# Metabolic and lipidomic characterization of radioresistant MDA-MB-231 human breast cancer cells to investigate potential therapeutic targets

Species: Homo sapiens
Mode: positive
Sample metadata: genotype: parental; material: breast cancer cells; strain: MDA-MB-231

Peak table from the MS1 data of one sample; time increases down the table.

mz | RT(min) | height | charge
1027.6 | 1.13 | 1.6e4 | -
782.6 | 1.13 | 3.0e4 | -
821.2 | 1.13 | 2.7e4 | -
562.6 | 1.13 | 2.5e4 | -
616.1 | 1.13 | 1.6e4 | -
763.5 | 1.13 | 1.6e4 | -
896.5 | 1.13 | 3.4e4 | 1
576.6 | 1.13 | 2.7e4 | -
805.1 | 1.13 | 2.6e4 | -
721.4 | 1.13 | 2.4e4 | -
1033.6 | 1.13 | 2.4e4 | -
762.9 | 1.13 | 2.2e4 | -
776.4 | 1.13 | 1.8e4 | -
830.6 | 1.13 | 1.6e4 | -
703.5 | 1.14 | 2.6e4 | -
480.6 | 1.14 | 2.0e4 | -
769.6 | 1.14 | 1.7e4 | -
720.1 | 1.14 | 3.3e4 | -
790.5 | 1.14 | 2.4e4 | -
579.4 | 1.14 | 2.3e4 | -
1154.3 | 1.14 | 2.3e4 | -
824.9 | 1.14 | 2.1e4 | -
793.5 | 1.14 | 1.8e4 | -
1026.4 | 1.14 | 1.7e4 | -
612.3 | 1.14 | 1.7e4 | -
1058.8 | 1.14 | 1.6e4 | -
1055.3 | 1.14 | 1.6e4 | 1
1157.4 | 1.14 | 1.6e4 | -
1043.0 | 1.14 | 1.8e4 | -
768.5 | 1.14 | 2.6e4 | -
810.6 | 1.14 | 2.4e4 | -
1169.0 | 1.14 | 2.2e4 | -
1034.4 | 1.14 | 2.0e4 | -
680.0 | 1.14 | 1.8e4 | -
537.2 | 1.14 | 1.8e4 | -
610.7 | 1.14 | 3.4e4 | -
762.4 | 1.14 | 3.3e4 | -
778.3 | 1.14 | 1.8e4 | -
705.6 | 1.14 | 1.8e4 | -
1071.5 | 1.14 | 1.8e4 | -
